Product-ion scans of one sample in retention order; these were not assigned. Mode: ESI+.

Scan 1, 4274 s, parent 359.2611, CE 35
 ProductMz      Abund
  121.1126          5
  124.0296          3
  145.0632          4
  191.2125          6
  251.2697          6
  253.0858          3
  276.0210          4
  295.3305          3
  296.2490          2
  313.0083          6
  323.2627         10
  341.1663        100
  341.9848          5
  343.2443          3
  356.9133          3

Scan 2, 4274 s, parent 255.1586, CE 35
 ProductMz      Abund
  130.0992         16
  156.1705          2
  181.1140          2
  193.0866          2
  195.0702        100
  209.0537          4
  210.9275          2
  219.1294          7
  237.1356         41

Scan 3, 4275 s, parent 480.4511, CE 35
 ProductMz      Abund
  157.0012         38
  165.0786         16
  171.1245         15
  263.0140         15
  273.9851         17
  279.8815         14
  293.2986         22
  308.7022         23
  333.2603         12
  350.8738         14
  363.3399         15
  415.8704         18
  422.1269         18
  423.1880         53
  435.4000         16
  449.3749         13
  462.1897        100
  463.2231         53

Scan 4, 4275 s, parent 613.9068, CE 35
 ProductMz      Abund
  197.0756         32
  285.0629         32
  309.2989         36
  320.8531         35
  356.3558         35
  357.8467         30
  365.3688         38
  383.2068         32
  413.1021         46
  467.2467         30
  496.5483         27
  525.4097         36
  553.3719         66
  577.4680         32
  582.3625         42
  589.7891         35
  595.2020        100
  596.3093         45

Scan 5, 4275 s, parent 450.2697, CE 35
 ProductMz      Abund
  200.9522         14
  263.1993         11
  299.1141         13
  339.6764         11
  342.3510         10
  343.3244         16
  367.2213         19
  373.1052         12
  397.2675         14
  405.1404         21
  410.9174         12
  414.1296         17
  414.8746         21
  419.4429         10
  431.3064         15
  432.2728        100
  432.9070         21
  441.5193         13

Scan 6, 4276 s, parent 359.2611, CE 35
 ProductMz      Abund
  221.1038          2
  227.0666          2
  245.1885          3
  251.1133          5
  271.1580          6
  287.2834          6
  312.9656         11
  315.3131          6
  318.1523          6
  323.3394          9
  324.3386          5
  341.1334        100
  342.0264          5

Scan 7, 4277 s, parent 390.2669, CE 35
 ProductMz      Abund
  122.9992         14
  145.1809          9
  204.8220          8
  284.2714         19
  297.3221          7
  299.1307          7
  309.1194         11
  323.0944         12
  327.0770          9
  337.3112          9
  341.2028        100
  346.3517         11
  349.1766         26
  355.2187         14
  359.1314         25
  362.3333         15
  372.2591         65
  373.2169         29

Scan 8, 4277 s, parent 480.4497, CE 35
 ProductMz      Abund
  161.1202          8
  213.1506          9
  263.2514         12
  267.0117          7
  291.2429          9
  297.2031          8
  350.2175          8
  367.0764         29
  377.0893          7
  392.2332         12
  415.6841          7
  422.3744         20
  423.2554         50
  434.1956         10
  442.6650         14
  443.6678         18
  462.3854        100
  463.2531         30

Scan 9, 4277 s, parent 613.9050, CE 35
 ProductMz      Abund
  215.1227         33
  253.2276         34
  269.2351         57
  281.1999         72
  294.9329         43
  325.2625        100
  367.2607         56
  393.3008         57
  425.1755         38
  427.4092         62
  441.6824         56
  496.9993         44
  533.4521         37
  552.8748         43
  555.2437         50
  566.8509         46
  568.1801         39
  570.6400         73

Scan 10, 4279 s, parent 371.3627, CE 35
 ProductMz      Abund
  296.3221        100
  353.2383          7

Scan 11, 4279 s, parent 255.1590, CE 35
 ProductMz      Abund
  137.0248          2
  167.1369          2
  193.0359          2
  195.0790        100
  197.1429          2
  209.0694          3
  219.1531          5
  237.1050         37

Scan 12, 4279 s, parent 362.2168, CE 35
 ProductMz      Abund
  133.0927          5
  139.1531         12
  165.1467          5
  180.0074          7
  197.9051          6
  207.1885         14
  219.0371          5
  225.0575          7
  231.9659          4
  254.8474          7
  271.9489          6
  276.0647          9
  313.0661         11
  316.3033         10
  326.1102          7
  327.0761         23
  344.1345        100
  345.0949         31

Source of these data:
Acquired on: LTQ-FT (Thermo Fisher Scientific)
Sample: blank injection
Study: LC-MS analysis of parsley
Repository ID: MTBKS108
